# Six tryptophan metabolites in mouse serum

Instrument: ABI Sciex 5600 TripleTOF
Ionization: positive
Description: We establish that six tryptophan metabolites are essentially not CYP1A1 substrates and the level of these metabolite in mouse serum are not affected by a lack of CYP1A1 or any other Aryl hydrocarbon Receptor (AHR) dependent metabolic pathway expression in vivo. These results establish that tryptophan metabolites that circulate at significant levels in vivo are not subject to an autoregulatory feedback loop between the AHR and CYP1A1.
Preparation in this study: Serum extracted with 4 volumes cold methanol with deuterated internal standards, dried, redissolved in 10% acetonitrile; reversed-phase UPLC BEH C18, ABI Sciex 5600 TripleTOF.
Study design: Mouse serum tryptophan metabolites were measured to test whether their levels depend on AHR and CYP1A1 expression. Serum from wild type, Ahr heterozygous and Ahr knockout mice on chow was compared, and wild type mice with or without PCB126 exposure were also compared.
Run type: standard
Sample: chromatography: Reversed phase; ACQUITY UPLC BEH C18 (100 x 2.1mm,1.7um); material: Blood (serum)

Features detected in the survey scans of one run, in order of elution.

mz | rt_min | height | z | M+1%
289.124 | 2.42 | 5.3e1 | - | -
214.915 | 2.46 | 6.3e1 | - | -
173.078 | 2.50 | 1.2e3 | - | -
113.059 | 2.50 | 5.7e1 | - | -
126.967 | 2.54 | 1.2e2 | - | -
505.338 | 2.54 | 1.1e2 | - | -
431.260 | 2.58 | 4.3e2 | - | -
296.863 | 2.58 | 2.7e2 | - | -
182.985 | 2.58 | 2.7e2 | - | -
387.197 | 2.58 | 2.3e2 | - | -
313.907 | 2.58 | 2.3e2 | - | -
393.296 | 2.58 | 1.7e2 | - | -
245.098 | 2.58 | 1.6e2 | - | -
271.116 | 2.58 | 1.6e2 | - | -
126.963 | 2.58 | 1.4e2 | - | -
329.157 | 2.58 | 1.4e2 | - | -
368.271 | 2.58 | 1.3e2 | - | -
239.237 | 2.58 | 1.3e2 | - | -
191.101 | 2.58 | 9.6e1 | - | -
153.127 | 2.58 | 8.6e1 | - | -
262.916 | 2.58 | 8.2e1 | - | -
475.287 | 2.62 | 1.8e2 | - | -
249.185 | 2.62 | 1.8e2 | - | -
279.094 | 2.62 | 1.6e2 | - | -
186.978 | 2.62 | 1.5e2 | - | -
151.036 | 2.62 | 1.3e2 | - | -
183.930 | 2.62 | 1.2e2 | - | -
221.152 | 2.62 | 1.1e2 | - | -
258.140 | 2.62 | 1.1e2 | - | -
191.937 | 2.62 | 9.6e1 | - | -
164.919 | 2.62 | 9.5e1 | - | -
100.931 | 2.62 | 9.4e1 | - | -
265.863 | 2.62 | 8.3e1 | - | -
139.111 | 2.62 | 6.9e1 | - | -
139.039 | 2.62 | 5.5e1 | - | -
112.955 | 2.65 | 1.4e3 | - | -
140.068 | 2.65 | 5.3e2 | 1 | 14
313.162 | 2.65 | 2.6e2 | - | -
445.277 | 2.65 | 1.4e2 | - | -
216.130 | 2.65 | 8.8e1 | - | -
150.930 | 2.65 | 4.7e1 | - | -
337.221 | 2.73 | 2.6e2 | - | -
429.244 | 2.73 | 2.0e2 | - | -
392.287 | 2.73 | 1.9e2 | - | -
275.161 | 2.73 | 1.7e2 | - | -
262.856 | 2.73 | 1.6e2 | - | -
209.079 | 2.73 | 1.6e2 | - | -
112.006 | 2.73 | 1.6e2 | - | -
315.141 | 2.73 | 1.3e2 | - | -
177.947 | 2.73 | 9.8e1 | - | -
135.945 | 2.73 | 6.4e1 | - | -
343.172 | 2.77 | 3.7e2 | - | -
293.197 | 2.77 | 2.6e2 | - | -
489.302 | 2.77 | 2.6e2 | - | -
183.063 | 2.77 | 1.8e2 | - | -
219.897 | 2.77 | 1.5e2 | - | -
129.052 | 2.77 | 1.5e2 | - | -
101.963 | 2.77 | 1.4e2 | - | -
204.096 | 2.77 | 1.3e2 | - | -
172.975 | 2.77 | 9.2e1 | - | -
167.069 | 2.77 | 9.1e1 | - | -
253.180 | 2.77 | 7.5e1 | - | -
219.174 | 2.77 | 5.2e1 | - | -
189.043 | 2.81 | 6.6e2 | - | -
129.970 | 2.81 | 1.7e2 | - | -
140.992 | 2.81 | 8.7e1 | - | -
158.003 | 2.81 | 7.5e1 | - | -
272.155 | 2.81 | 7.2e1 | - | -
223.063 | 2.85 | 5.3e1 | - | -
483.354 | 2.89 | 1.6e2 | - | -
517.296 | 2.89 | 1.5e2 | - | -
307.083 | 2.89 | 1.5e2 | - | -
126.965 | 2.89 | 1.4e2 | - | -
327.178 | 2.89 | 1.3e2 | - | -
410.279 | 2.89 | 1.0e2 | - | -
355.069 | 2.89 | 9.1e1 | - | -
183.963 | 2.89 | 7.7e1 | - | -
69.044 | 2.89 | 7.7e1 | - | -
174.954 | 2.89 | 7.5e1 | - | -
390.255 | 2.89 | 7.2e1 | - | -
165.090 | 2.89 | 6.7e1 | - | -
190.933 | 2.93 | 3.3e2 | - | -
279.092 | 2.93 | 2.9e2 | - | -
467.324 | 2.93 | 2.3e2 | - | -
209.943 | 2.93 | 2.1e2 | - | -
453.308 | 2.93 | 2.0e2 | - | -
357.189 | 2.93 | 1.8e2 | - | -
459.256 | 2.93 | 1.8e2 | - | -
251.185 | 2.93 | 1.7e2 | - | -
276.897 | 2.93 | 1.6e2 | - | -
385.221 | 2.93 | 1.4e2 | - | -
322.875 | 2.93 | 1.3e2 | - | -
172.957 | 2.93 | 1.1e2 | - | -
215.087 | 2.93 | 1.0e2 | - | -
373.100 | 2.93 | 9.2e1 | - | -
286.136 | 2.93 | 8.0e1 | - | -
90.946 | 2.93 | 7.9e1 | - | -
120.967 | 2.93 | 7.8e1 | - | -
91.054 | 2.93 | 6.8e1 | - | -
195.100 | 2.93 | 6.6e1 | - | -
138.971 | 2.97 | 8.6e1 | - | -
178.123 | 2.97 | 8.4e1 | - | -
143.069 | 2.97 | 7.3e1 | - | -
330.193 | 2.97 | 7.0e1 | - | -
454.306 | 2.97 | 6.1e1 | - | -
402.218 | 2.97 | 5.8e1 | - | -
541.399 | 2.97 | 5.6e1 | - | -
401.213 | 3.01 | 1.2e2 | - | -
302.165 | 3.01 | 9.3e1 | - | -
125.965 | 3.01 | 7.8e1 | - | -
278.896 | 3.01 | 6.8e1 | - | -
209.938 | 3.01 | 5.3e1 | - | -
415.231 | 3.05 | 1.0e2 | - | -
239.090 | 3.05 | 9.8e1 | - | -
212.053 | 3.05 | 8.8e1 | - | -
148.976 | 3.05 | 5.6e1 | - | -
214.916 | 3.09 | 7.2e1 | - | -
230.889 | 3.09 | 6.1e1 | - | -
229.106 | 3.09 | 5.8e1 | - | -
103.955 | 3.09 | 5.5e1 | - | -
109.100 | 3.09 | 3.8e1 | - | -
307.085 | 3.13 | 1.1e2 | - | -
271.265 | 3.13 | 9.7e1 | - | -
214.114 | 3.13 | 9.5e1 | - | -
160.964 | 3.13 | 8.7e1 | - | -
345.186 | 3.13 | 8.5e1 | - | -
219.899 | 3.13 | 8.5e1 | - | -
141.070 | 3.13 | 8.0e1 | - | -
209.078 | 3.13 | 7.2e1 | - | -
241.252 | 3.13 | 6.2e1 | - | -
262.857 | 3.13 | 6.2e1 | - | -
231.083 | 3.13 | 6.1e1 | - | -
141.937 | 3.13 | 5.6e1 | - | -
134.080 | 3.13 | 5.5e1 | - | -
89.939 | 3.17 | 5.2e2 | - | -
293.854 | 3.17 | 3.1e2 | - | -
336.132 | 3.17 | 3.1e2 | - | -
122.096 | 3.17 | 3.0e2 | - | -
358.202 | 3.17 | 3.0e2 | - | -
547.347 | 3.17 | 1.4e2 | - | -
223.988 | 3.17 | 1.3e2 | - | -
140.992 | 3.17 | 1.2e2 | - | -
158.153 | 3.17 | 1.1e2 | - | -
237.864 | 3.17 | 1.1e2 | - | -
820.871 | 3.17 | 1.0e2 | - | -
139.110 | 3.17 | 1.0e2 | - | -
426.307 | 3.17 | 1.0e2 | - | -
186.924 | 3.17 | 1.0e2 | - | -
388.240 | 3.17 | 9.6e1 | - | -
67.522 | 3.17 | 7.1e1 | - | -
189.961 | 3.17 | 6.7e1 | - | -
253.836 | 3.17 | 6.6e1 | - | -
276.120 | 3.17 | 6.3e1 | - | -
186.982 | 3.21 | 7.8e1 | - | -
261.129 | 3.21 | 6.7e1 | - | -
331.815 | 3.21 | 4.3e1 | - | -
246.861 | 3.25 | 5.6e1 | - | -
191.104 | 3.25 | 5.3e1 | - | -
185.115 | 3.25 | 4.2e1 | - | -
233.077 | 3.29 | 7.6e1 | - | -
217.104 | 3.33 | 1.3e3 | - | -
216.130 | 3.33 | 1.5e2 | - | -
279.178 | 3.33 | 1.4e2 | - | -
385.122 | 3.33 | 1.2e2 | - | -
360.209 | 3.33 | 1.2e2 | - | -
301.141 | 3.33 | 1.1e2 | - | -
272.879 | 3.33 | 9.8e1 | - | -
140.995 | 3.33 | 8.8e1 | - | -
390.253 | 3.33 | 6.8e1 | - | -
265.861 | 3.33 | 5.9e1 | - | -
203.919 | 3.33 | 5.7e1 | - | -
441.291 | 3.33 | 3.6e1 | - | -
185.077 | 3.37 | 4.3e2 | - | -
313.161 | 3.37 | 2.4e2 | - | -
415.226 | 3.37 | 2.0e2 | - | -
295.857 | 3.37 | 1.9e2 | - | -
372.101 | 3.37 | 1.8e2 | - | -
235.167 | 3.37 | 1.7e2 | - | -
101.059 | 3.37 | 1.7e2 | - | -
258.140 | 3.37 | 1.6e2 | - | -
181.926 | 3.37 | 1.5e2 | - | -
297.107 | 3.37 | 1.5e2 | - | -
287.147 | 3.37 | 1.5e2 | - | -
219.897 | 3.37 | 1.3e2 | - | -
69.011 | 3.37 | 1.2e2 | - | -
374.225 | 3.37 | 1.2e2 | - | -
111.968 | 3.37 | 1.2e2 | - | -
271.033 | 3.37 | 1.0e2 | - | -
213.073 | 3.37 | 9.2e1 | - | -
161.970 | 3.37 | 8.7e1 | - | -
277.861 | 3.37 | 8.3e1 | - | -
372.208 | 3.37 | 7.2e1 | - | -
70.012 | 3.37 | 6.2e1 | - | -
139.076 | 3.37 | 5.1e1 | - | -
158.001 | 3.37 | 4.7e1 | - | -
87.044 | 3.37 | 4.6e1 | - | -
107.950 | 3.37 | 4.4e1 | - | -
99.978 | 3.37 | 3.7e1 | - | -
171.062 | 3.41 | 1.6e2 | - | -
247.892 | 3.41 | 8.1e1 | - | -
